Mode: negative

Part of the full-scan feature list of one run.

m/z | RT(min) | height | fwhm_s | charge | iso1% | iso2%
500.923 | 0.71 | 4.3e2 | 3 | - | - | -
402.922 | 0.71 | 3.4e2 | 3 | 1 | 33 | 35
501.926 | 0.71 | 2.8e2 | 3 | - | - | -
273.967 | 0.71 | 2.8e2 | 4 | - | - | -
386.945 | 0.71 | 2.6e2 | 4 | - | - | -
503.918 | 0.71 | 1.7e2 | 3 | - | - | -
616.904 | 0.71 | 1.7e2 | 3 | - | - | -
615.906 | 0.71 | 1.3e2 | 3 | - | - | -
388.943 | 0.71 | 1.3e2 | 3 | - | - | -
532.878 | 0.71 | 1.2e2 | 3 | 1 | 48 | 47
730.886 | 0.71 | 1.2e2 | 2 | - | - | -
729.881 | 0.71 | 7.7e1 | 2 | - | - | -
272.962 | 0.72 | 8.2e2 | 4 | - | - | -
288.941 | 0.72 | 4.4e2 | 4 | 1 | 23 | 20
502.924 | 0.72 | 3.4e2 | 3 | - | - | -
274.963 | 0.72 | 3.3e2 | 4 | - | - | -
516.902 | 0.72 | 3.1e2 | 3 | 1 | 51 | -
174.959 | 0.72 | 2.3e2 | 5 | - | - | -
630.883 | 0.72 | 1.9e2 | 3 | 1 | 59 | 71
614.908 | 0.72 | 1.6e2 | 3 | - | - | -
744.860 | 0.72 | 1.1e2 | 3 | 1 | 74 | 91
646.862 | 0.72 | 8.9e1 | 3 | - | - | -
760.839 | 0.72 | 7.9e1 | 3 | 1 | 69 | 68
114.990 | 0.73 | 3.5e2 | 5 | - | - | -
116.989 | 0.73 | 8.0e1 | 4 | - | - | -
242.944 | 0.76 | 8.2e2 | 2 | - | - | -
158.980 | 0.76 | 7.4e2 | 6 | - | - | -
326.906 | 0.76 | 6.9e2 | 2 | - | - | -
410.867 | 0.76 | 5.9e2 | 2 | - | - | -
328.905 | 0.76 | 2.2e2 | 2 | - | - | -
159.983 | 0.76 | 1.7e2 | 5 | - | - | -
160.982 | 0.76 | 1.7e2 | 5 | - | - | -
215.048 | 0.77 | 1.2e2 | 2 | - | - | -
145.935 | 0.77 | 9.0e1 | 4 | - | - | -
296.885 | 0.78 | 1.7e3 | 3 | - | - | -
380.847 | 0.78 | 1.3e3 | 3 | 1 | 7 | 34
548.770 | 0.78 | 1.2e3 | 2 | - | - | -
464.809 | 0.78 | 1.2e3 | 2 | - | - | -
632.731 | 0.78 | 1.0e3 | 2 | - | - | -
800.656 | 0.78 | 9.7e2 | 2 | - | - | -
716.693 | 0.78 | 9.7e2 | 2 | - | - | -
884.620 | 0.78 | 6.9e2 | 2 | - | - | -
802.658 | 0.78 | 6.6e2 | 4 | - | - | -
550.770 | 0.78 | 6.0e2 | 2 | - | - | -
212.925 | 0.78 | 5.7e2 | 3 | - | - | -
634.732 | 0.78 | 5.3e2 | 3 | - | - | -
968.582 | 0.78 | 5.1e2 | 2 | - | - | -
970.585 | 0.78 | 4.8e2 | 2 | - | - | -
886.622 | 0.78 | 4.6e2 | 3 | - | - | -
466.808 | 0.78 | 4.5e2 | 3 | - | - | -
298.887 | 0.78 | 4.5e2 | 3 | - | - | -
1052.543 | 0.78 | 4.3e2 | 2 | - | - | -
112.989 | 0.78 | 1.5e2 | 3 | - | - | -
129.968 | 0.78 | 9.4e1 | 3 | - | - | -
130.962 | 0.79 | 2.7e2 | 3 | - | - | -
128.961 | 0.79 | 2.7e3 | 4 | - | - | -
722.650 | 0.79 | 8.4e2 | 2 | - | - | -
470.767 | 0.79 | 8.2e2 | 2 | - | - | -
812.576 | 0.79 | 7.1e2 | 3 | - | - | -
554.728 | 0.79 | 6.6e2 | 3 | - | - | -
974.539 | 0.79 | 5.5e2 | 2 | - | - | -
640.686 | 0.79 | 5.2e2 | 2 | - | - | -
472.768 | 0.79 | 3.9e2 | 3 | - | - | -
556.726 | 0.79 | 3.8e2 | 2 | - | - | -
1231.412 | 0.79 | 9.5e1 | 3 | - | - | -
728.612 | 0.80 | 6.3e2 | 2 | - | - | -
388.804 | 0.80 | 3.2e2 | 2 | - | - | -
304.845 | 0.80 | 3.1e2 | 2 | - | - | -
131.086 | 0.81 | 2.0e2 | 4 | - | - | -
104.037 | 0.82 | 7.4e2 | 2 | - | - | -
173.107 | 0.82 | 6.3e2 | 3 | - | - | -
131.049 | 0.83 | 6.1e2 | 2 | - | - | -
145.062 | 0.84 | 1.2e3 | 2 | - | - | -
132.033 | 0.84 | 1.0e3 | 2 | - | - | -
108.905 | 0.84 | 6.1e2 | 2 | - | - | -
127.053 | 0.84 | 2.4e2 | 2 | - | - | -
333.065 | 0.84 | 2.4e2 | 6 | - | - | -
245.047 | 0.85 | 4.6e2 | 5 | - | - | -
128.039 | 0.85 | 9.1e1 | 4 | - | - | -
524.711 | 0.85 | 8.6e1 | 2 | - | - | -
195.054 | 0.85 | 1.8e2 | 3 | - | - | -
573.713 | 0.85 | 1.7e2 | 2 | - | - | -
232.901 | 0.85 | 1.5e2 | 3 | - | - | -
608.697 | 0.85 | 1.4e2 | 2 | - | - | -
709.644 | 0.85 | 1.4e2 | 2 | - | - | -
640.698 | 0.85 | 1.2e2 | 5 | - | - | -
197.921 | 0.86 | 3.1e2 | 3 | - | - | -
259.026 | 0.86 | 1.2e2 | 7 | - | - | -
469.791 | 0.86 | 9.7e1 | 3 | - | - | -
738.944 | 0.86 | 9.7e1 | 4 | - | - | -
703.957 | 0.86 | 8.7e1 | 4 | - | - | -
605.715 | 0.86 | 7.0e1 | 3 | - | - | -
603.008 | 0.88 | 1.7e2 | 4 | - | - | -
353.095 | 0.88 | 1.5e2 | 3 | - | - | -
165.043 | 0.89 | 9.2e1 | 5 | - | - | -
261.077 | 0.90 | 1.5e2 | 5 | - | - | -
316.747 | 0.91 | 1.6e2 | 3 | - | - | -
565.052 | 0.92 | 6.5e2 | 14 | 1 | 20 | 7
606.076 | 0.92 | 1.7e2 | 5 | - | - | -
368.829 | 0.92 | 1.3e2 | 3 | - | - | -
126.910 | 0.92 | 1.1e2 | 4 | - | - | -
700.982 | 0.92 | 1.1e2 | 3 | - | - | -
535.041 | 0.92 | 7.1e1 | 7 | - | - | -
575.018 | 0.93 | 3.3e2 | 2 | - | - | -
439.086 | 0.94 | 1.9e3 | 3 | - | - | -
404.111 | 0.94 | 5.9e2 | 3 | - | - | -
440.096 | 0.94 | 3.0e2 | 2 | - | - | -
854.088 | 0.94 | 2.9e2 | 3 | - | - | -
819.145 | 0.94 | 2.1e2 | 3 | - | - | -
1234.164 | 0.94 | 1.2e2 | 3 | - | - | -
901.087 | 0.94 | 8.1e1 | 4 | - | - | -
799.077 | 0.95 | 2.2e3 | 2 | 1 | 29 | 32
378.042 | 0.95 | 1.9e3 | 3 | - | - | -
791.045 | 0.95 | 1.4e3 | 3 | 1 | 28 | 33
764.147 | 0.95 | 1.4e3 | 2 | 1 | 31 | 24
880.214 | 0.95 | 1.1e3 | 2 | 1 | 37 | 19
845.068 | 0.95 | 1.0e3 | 2 | 1 | 30 | 35
719.158 | 0.95 | 9.8e2 | 2 | - | - | -
926.201 | 0.95 | 6.4e2 | 2 | - | - | -
753.088 | 0.95 | 5.7e2 | 2 | - | - | -
376.338 | 0.95 | 5.7e2 | 2 | - | - | -
1060.283 | 0.95 | 4.3e2 | 2 | - | - | -
566.163 | 0.95 | 4.2e2 | 3 | - | - | -
474.011 | 0.95 | 3.8e2 | 3 | - | - | -
456.002 | 0.95 | 3.0e2 | 2 | - | - | -
522.984 | 0.95 | 2.4e2 | 4 | - | - | -
1106.262 | 0.95 | 2.2e2 | 2 | - | - | -
520.002 | 0.95 | 2.0e2 | 2 | - | - | -
1214.094 | 0.95 | 1.9e2 | 2 | - | - | -
721.159 | 0.95 | 1.8e2 | 2 | - | - | -
1222.108 | 0.95 | 1.7e2 | 2 | - | - | -
868.149 | 0.95 | 1.4e2 | 2 | - | - | -
179.060 | 0.95 | 1.3e2 | 4 | - | - | -
1161.280 | 0.95 | 1.2e2 | 3 | - | - | -
602.146 | 0.95 | 1.2e2 | 3 | - | - | -
1004.228 | 0.95 | 1.1e2 | 2 | - | - | -
837.033 | 0.96 | 2.1e3 | 3 | 1 | 31 | 39
423.040 | 0.96 | 1.9e3 | 3 | - | - | -
424.031 | 0.96 | 1.9e3 | 3 | 1 | 15 | -
341.111 | 0.96 | 9.6e2 | 4 | - | - | -
883.023 | 0.96 | 7.9e2 | 3 | 1 | 32 | 45
358.032 | 0.96 | 3.2e2 | 3 | - | - | -
436.051 | 0.96 | 2.5e2 | 3 | - | - | -
1260.076 | 0.96 | 1.9e2 | 4 | - | - | -
342.119 | 0.96 | 1.7e2 | 3 | - | - | -
1039.151 | 0.96 | 1.7e2 | 3 | - | - | -
841.038 | 0.96 | 1.6e2 | 3 | - | - | -
337.083 | 0.96 | 1.3e2 | 4 | - | - | -
1085.152 | 0.96 | 1.1e2 | 3 | - | - | -
175.028 | 0.96 | 3.6e2 | 5 | - | - | -
115.006 | 0.96 | 2.3e2 | 10 | - | - | -
900.070 | 0.96 | 1.9e2 | 3 | - | - | -
972.957 | 0.96 | 1.9e2 | 5 | - | - | -
938.001 | 0.96 | 1.3e2 | 4 | - | - | -
892.024 | 0.96 | 1.2e2 | 5 | - | - | -
590.026 | 0.96 | 8.6e1 | 4 | - | - | -
1253.045 | 0.96 | 8.2e1 | 3 | 1 | 114 | -
643.177 | 0.96 | 7.1e1 | 2 | - | - | -
940.004 | 0.96 | 7.0e1 | 4 | - | - | -
557.958 | 0.97 | 5.3e2 | 5 | 1 | 17 | 33
513.968 | 0.97 | 1.6e2 | 9 | - | - | -
926.972 | 0.97 | 1.2e2 | 4 | - | - | -
511.967 | 0.98 | 5.9e2 | 9 | - | - | -
575.014 | 0.98 | 9.6e1 | 2 | - | - | -
133.016 | 0.99 | 2.0e2 | 12 | - | - | -
647.897 | 0.99 | 1.5e2 | 6 | - | - | -
693.886 | 0.99 | 1.4e2 | 2 | - | - | -
647.891 | 1.00 | 1.4e2 | 6 | - | - | -
603.010 | 1.01 | 7.2e1 | 9 | - | - | -
649.895 | 1.01 | 7.0e1 | 5 | - | - | -
232.891 | 1.01 | 1.3e2 | 6 | - | - | -
503.165 | 1.16 | 1.1e2 | 7 | - | - | -
503.170 | 1.17 | 1.3e2 | 4 | - | - | -
424.023 | 1.18 | 1.1e2 | 3 | - | - | -
306.081 | 1.21 | 3.4e2 | 9 | 1 | 18 | -
344.038 | 1.22 | 1.4e2 | 8 | - | - | -
358.993 | 1.25 | 8.4e1 | 8 | - | - | -
557.954 | 1.30 | 1.5e2 | 4 | - | - | -
1306.056 | 1.30 | 8.8e1 | 2 | - | - | -
1153.169 | 1.30 | 8.1e1 | 4 | - | - | -
424.030 | 1.31 | 1.9e3 | 3 | 1 | 14 | 9
423.038 | 1.31 | 1.9e3 | 3 | - | - | -
883.020 | 1.31 | 1.3e3 | 3 | 1 | 29 | 41
845.063 | 1.31 | 6.9e2 | 2 | - | - | -
358.031 | 1.31 | 5.8e2 | 3 | - | - | -
847.059 | 1.31 | 2.9e2 | 2 | - | - | -
1152.150 | 1.31 | 2.6e2 | 2 | - | - | -
897.975 | 1.31 | 1.8e2 | 2 | - | - | -
572.908 | 1.31 | 1.1e2 | 3 | - | - | -
520.952 | 1.31 | 9.0e1 | 4 | - | - | -
869.023 | 1.31 | 7.5e1 | 2 | - | - | -
767.074 | 1.32 | 7.1e1 | 5 | - | - | -
337.085 | 1.35 | 2.3e2 | 4 | - | - | -
705.039 | 1.44 | 6.9e1 | 5 | - | - | -
272.092 | 1.45 | 3.7e2 | 8 | - | - | -
344.039 | 1.45 | 2.8e2 | 11 | 1 | 20 | 20
360.001 | 1.45 | 2.5e2 | 10 | - | - | -
651.122 | 1.45 | 1.9e2 | 6 | 1 | 24 | 23
143.049 | 1.45 | 1.4e2 | 8 | - | - | -
288.072 | 1.45 | 1.3e2 | 8 | - | - | -
306.076 | 1.46 | 1.3e3 | 8 | - | - | -
667.083 | 1.46 | 2.9e2 | 6 | 1 | 42 | 26
344.036 | 1.46 | 2.9e2 | 6 | - | - | -
254.082 | 1.46 | 2.4e2 | 8 | - | - | -
210.093 | 1.46 | 1.1e2 | 7 | - | - | -
128.037 | 1.46 | 1.1e2 | 8 | - | - | -
404.051 | 1.46 | 8.9e1 | 4 | - | - | -
666.078 | 1.47 | 3.8e2 | 6 | - | - | -
358.994 | 1.47 | 2.9e2 | 10 | - | - | -
307.086 | 1.47 | 2.3e2 | 8 | - | - | -
308.081 | 1.47 | 1.2e2 | 8 | - | - | -
637.124 | 1.47 | 1.2e2 | 6 | 1 | 36 | 14
338.071 | 1.47 | 1.1e2 | 5 | - | - | -
179.050 | 1.47 | 9.5e1 | 8 | - | - | -
160.010 | 1.47 | 8.1e1 | 7 | - | - | -
969.187 | 1.50 | 8.0e1 | 7 | - | - | -
540.057 | 1.53 | 3.9e2 | 6 | 1 | 17 | -
436.046 | 1.63 | 3.0e2 | 8 | 1 | 16 | -
330.124 | 1.83 | 1.1e2 | 3 | - | - | -
763.220 | 1.87 | 2.0e2 | 3 | 1 | 36 | -
765.231 | 1.87 | 1.4e2 | 4 | 1 | 38 | -
427.151 | 1.88 | 2.0e2 | 4 | 1 | 17 | -
611.147 | 1.89 | 1.0e3 | 4 | 1 | 28 | 17
664.069 | 1.89 | 1.0e2 | 5 | - | - | -
665.070 | 1.89 | 9.7e1 | 4 | - | - | -
649.103 | 1.89 | 8.1e1 | 4 | - | - | -
513.150 | 1.90 | 9.5e1 | 5 | - | - | -
515.167 | 1.97 | 2.2e2 | 3 | 1 | 25 | -
645.193 | 1.97 | 7.9e1 | 5 | - | - | -
763.220 | 1.98 | 1.8e2 | 3 | 1 | 34 | -
647.205 | 2.00 | 1.3e2 | 4 | - | - | -
450.064 | 2.01 | 1.2e2 | 3 | - | - | -
114.058 | 2.04 | 8.8e1 | 3 | - | - | -
133.053 | 2.04 | 8.3e1 | 3 | - | - | -
162.062 | 2.05 | 1.2e2 | 3 | - | - | -
685.190 | 2.05 | 9.8e1 | 4 | 1 | 31 | -
645.190 | 2.09 | 7.0e1 | 3 | - | - | -
340.133 | 2.18 | 1.3e2 | 3 | - | - | -
500.146 | 2.24 | 2.7e2 | 3 | 1 | 27 | -
643.123 | 2.28 | 1.7e2 | 4 | 1 | 29 | -
589.036 | 2.31 | 6.7e1 | 3 | - | - | -
536.117 | 2.32 | 8.3e2 | 3 | 1 | 27 | 12
147.069 | 2.32 | 1.0e2 | 3 | - | - | -
590.035 | 2.33 | 6.8e1 | 3 | 1 | 46 | -
538.136 | 2.37 | 1.6e2 | 3 | - | - | -
464.076 | 2.39 | 2.1e2 | 3 | 1 | 17 | 20
481.069 | 2.40 | 1.9e2 | 3 | - | - | -
224.061 | 2.41 | 2.5e2 | 4 | - | - | -
208.064 | 2.42 | 1.8e2 | 3 | - | - | -
309.070 | 2.54 | 1.1e2 | 2 | - | - | -
338.096 | 2.56 | 1.1e2 | 2 | - | - | -
865.991 | 2.58 | 5.9e2 | 3 | 1 | 34 | 40
813.076 | 2.58 | 5.1e2 | 3 | 1 | 28 | 34
485.997 | 2.58 | 4.1e2 | 3 | - | - | -
409.049 | 2.58 | 3.4e2 | 4 | - | - | -
1274.046 | 2.58 | 3.0e2 | 3 | 1 | 72 | 71
1273.033 | 2.58 | 2.1e2 | 3 | - | - | -
851.033 | 2.58 | 2.1e2 | 3 | 1 | 36 | 44
786.029 | 2.58 | 1.1e2 | 2 | - | - | -
487.995 | 2.58 | 1.0e2 | 2 | - | - | -
408.032 | 2.59 | 2.5e3 | 4 | - | - | -
407.040 | 2.59 | 2.5e3 | 4 | - | - | -
406.514 | 2.59 | 1.5e3 | 2 | - | - | -
406.647 | 2.59 | 1.3e3 | 3 | - | - | -
406.338 | 2.59 | 8.5e2 | 2 | - | - | -
463.057 | 2.59 | 6.5e2 | 4 | - | - | -
479.050 | 2.59 | 3.1e2 | 4 | 1 | 20 | 17
835.064 | 2.59 | 2.3e2 | 4 | 1 | 28 | -
837.039 | 2.59 | 2.2e2 | 4 | 1 | 35 | -
477.032 | 2.59 | 2.0e2 | 6 | 1 | 26 | -
259.017 | 2.59 | 1.1e2 | 3 | - | - | -
465.061 | 2.59 | 9.5e1 | 4 | - | - | -
274.995 | 2.59 | 7.6e1 | 2 | - | - | -
422.033 | 2.60 | 6.1e2 | 6 | 1 | 17 | 16
504.957 | 2.60 | 2.2e2 | 5 | 1 | 25 | -
382.106 | 2.66 | 9.0e1 | 3 | - | - | -
316.082 | 2.66 | 4.0e2 | 3 | 1 | 25 | -
684.074 | 2.66 | 1.8e2 | 2 | - | - | -
413.996 | 2.67 | 1.2e2 | 3 | - | - | -
662.090 | 2.67 | 7.1e1 | 2 | - | - | -
374.065 | 2.68 | 3.8e2 | 3 | 1 | 21 | -
322.100 | 2.68 | 1.4e2 | 3 | - | - | -
161.085 | 2.82 | 1.1e2 | 3 | - | - | -
404.012 | 2.83 | 1.3e2 | 3 | 1 | 22 | -
478.090 | 2.87 | 1.8e3 | 2 | 1 | 23 | 20
315.080 | 2.88 | 1.3e2 | 3 | - | - | -
568.096 | 2.95 | 9.8e1 | 4 | - | - | -
727.202 | 2.97 | 4.0e2 | 3 | 1 | 32 | -
420.046 | 3.13 | 2.1e3 | 3 | - | - | -
436.046 | 3.14 | 6.6e2 | 4 | 1 | 19 | 19
421.058 | 3.14 | 4.9e2 | 3 | - | - | -
422.051 | 3.14 | 4.9e2 | 3 | 1 | 18 | -
508.105 | 3.15 | 5.0e2 | 3 | 1 | 22 | 18
323.140 | 3.16 | 5.0e2 | 3 | 1 | 16 | -
285.066 | 3.21 | 5.0e2 | 3 | 1 | 16 | -
161.085 | 3.21 | 1.9e2 | 3 | - | - | -
371.105 | 3.22 | 7.4e1 | 5 | - | - | -
203.085 | 3.23 | 7.0e1 | 4 | - | - | -
475.150 | 3.27 | 6.8e1 | 3 | - | - | -
267.094 | 3.28 | 1.0e2 | 3 | - | - | -
551.184 | 3.31 | 3.3e2 | 4 | 1 | 32 | -
343.073 | 3.31 | 8.7e1 | 3 | - | - | -
591.033 | 3.38 | 3.0e2 | 2 | - | - | -
1038.145 | 3.38 | 1.5e2 | 3 | - | - | -
493.100 | 3.39 | 3.4e3 | 4 | - | - | -
494.109 | 3.39 | 2.9e3 | 3 | - | - | -
495.105 | 3.39 | 4.5e2 | 3 | - | - | -
428.111 | 3.39 | 4.4e2 | 3 | 1 | 24 | -
492.638 | 3.39 | 3.4e2 | 2 | - | - | -
496.118 | 3.39 | 2.2e2 | 3 | - | - | -
962.156 | 3.39 | 1.2e2 | 3 | 1 | 47 | -
987.233 | 3.39 | 1.0e2 | 3 | - | - | -
986.234 | 3.39 | 9.7e1 | 2 | - | - | -
1486.215 | 3.39 | 9.0e1 | 3 | - | - | -
1489.214 | 3.39 | 8.9e1 | 2 | - | - | -
940.178 | 3.40 | 1.3e3 | 3 | 1 | 40 | 32
572.073 | 3.40 | 4.0e2 | 3 | - | - | -
993.090 | 3.40 | 3.7e2 | 4 | 1 | 46 | 39
860.218 | 3.40 | 2.5e2 | 3 | 1 | 45 | -
1441.166 | 3.40 | 1.9e2 | 2 | 1 | 133 | 105
447.556 | 3.41 | 2.7e3 | 3 | - | - | -
447.374 | 3.41 | 1.9e3 | 2 | - | - | -
815.166 | 3.41 | 1.1e3 | 3 | 1 | 41 | -
895.125 | 3.41 | 8.7e2 | 3 | 1 | 42 | 32
450.058 | 3.41 | 4.7e2 | 4 | - | - | -
479.055 | 3.41 | 4.5e2 | 5 | 1 | 22 | -
527.020 | 3.41 | 4.2e2 | 3 | 1 | 22 | -
388.080 | 3.41 | 2.7e2 | 3 | - | - | -
1397.131 | 3.41 | 2.3e2 | 4 | - | - | -
927.121 | 3.41 | 1.9e2 | 3 | - | - | -
448.400 | 3.41 | 1.5e2 | 3 | - | - | -
448.577 | 3.41 | 1.4e2 | 3 | - | - | -
259.017 | 3.41 | 1.2e2 | 5 | - | - | -
241.009 | 3.41 | 1.0e2 | 2 | - | - | -
248.852 | 3.41 | 8.5e1 | 3 | - | - | -
1388.247 | 3.41 | 8.4e1 | 3 | - | - | -
449.859 | 3.41 | 8.2e1 | 5 | - | - | -
545.028 | 3.41 | 8.1e1 | 5 | - | - | -
1263.236 | 3.41 | 7.7e1 | 3 | - | - | -
447.819 | 3.41 | 6.8e1 | 3 | - | - | -
948.039 | 3.42 | 5.8e2 | 3 | 1 | 43 | 30
917.109 | 3.42 | 2.6e2 | 3 | 1 | 44 | -
463.063 | 3.42 | 2.3e2 | 3 | - | - | -
919.093 | 3.42 | 2.2e2 | 3 | - | - | -
1024.182 | 3.42 | 1.8e2 | 2 | 1 | 60 | -
1399.121 | 3.42 | 1.5e2 | 3 | 1 | 63 | 47
576.119 | 3.42 | 1.2e2 | 3 | - | - | -
290.992 | 3.42 | 1.2e2 | 3 | - | - | -
445.046 | 3.42 | 9.5e1 | 4 | - | - | -
818.175 | 3.42 | 8.9e1 | 3 | - | - | -
597.948 | 3.42 | 6.7e1 | 3 | - | - | -
920.108 | 3.42 | 8.1e1 | 4 | - | - | -
545.980 | 3.44 | 1.9e2 | 4 | - | - | -
481.058 | 3.44 | 8.6e1 | 6 | - | - | -
223.065 | 3.45 | 2.7e2 | 3 | - | - | -
901.268 | 3.48 | 1.7e2 | 2 | - | - | -
902.289 | 3.48 | 7.2e1 | 3 | - | - | -
390.074 | 3.52 | 6.7e1 | 3 | - | - | -
388.080 | 3.53 | 5.3e2 | 3 | - | - | -
446.118 | 3.54 | 1.2e2 | 3 | - | - | -
755.212 | 3.56 | 2.8e2 | 3 | 1 | 42 | -
455.106 | 3.56 | 8.3e1 | 6 | - | - | -
683.260 | 3.70 | 9.0e1 | 4 | - | - | -
508.103 | 3.70 | 1.6e2 | 3 | - | - | -
739.214 | 3.75 | 3.9e3 | 3 | 1 | 37 | 10
771.206 | 3.75 | 8.2e2 | 3 | 1 | 37 | 11
838.147 | 3.75 | 2.1e2 | 3 | 1 | 68 | -
1133.330 | 3.75 | 1.4e2 | 5 | 1 | 43 | -
792.128 | 3.75 | 9.0e1 | 3 | - | - | -
1085.315 | 3.75 | 1.8e2 | 4 | - | - | -
444.006 | 3.76 | 1.2e2 | 3 | - | - | -
434.068 | 3.81 | 1.3e2 | 4 | - | - | -
450.064 | 3.81 | 1.5e2 | 3 | - | - | -
551.183 | 3.83 | 3.2e2 | 4 | - | - | -
811.307 | 3.83 | 7.4e1 | 4 | - | - | -
526.048 | 3.83 | 7.0e1 | 3 | - | - | -
385.096 | 3.84 | 4.3e3 | 2 | - | - | -
386.120 | 3.84 | 1.9e3 | 3 | - | - | -
771.240 | 3.84 | 5.7e2 | 3 | 1 | 36 | -
387.131 | 3.84 | 4.4e2 | 4 | - | - | -
325.099 | 3.84 | 2.4e2 | 4 | 1 | 16 | -
795.205 | 3.84 | 1.4e2 | 3 | - | - | -
483.095 | 3.84 | 1.1e2 | 4 | - | - | -
875.175 | 3.84 | 8.7e1 | 2 | 1 | 45 | -
822.156 | 3.84 | 8.5e1 | 3 | 1 | 49 | -
813.229 | 3.84 | 7.5e1 | 2 | - | - | -
205.048 | 3.85 | 1.5e3 | 3 | - | - | -
223.062 | 3.85 | 1.3e3 | 3 | - | - | -
824.155 | 3.85 | 1.1e3 | 3 | 1 | 47 | -
247.065 | 3.85 | 7.1e2 | 3 | 1 | 18 | -
1210.286 | 3.85 | 6.8e2 | 3 | - | - | -
871.170 | 3.85 | 5.5e2 | 3 | 1 | 40 | 43
190.029 | 3.85 | 4.1e2 | 4 | 1 | 17 | -
206.061 | 3.85 | 3.4e2 | 4 | - | - | -
1212.296 | 3.85 | 2.9e2 | 3 | 1 | 49 | -
265.079 | 3.85 | 2.7e2 | 3 | - | - | -
385.592 | 3.85 | 2.7e2 | 3 | - | - | -
164.050 | 3.85 | 2.6e2 | 3 | - | - | -
224.071 | 3.85 | 2.6e2 | 4 | - | - | -
769.225 | 3.85 | 1.9e2 | 4 | - | - | -
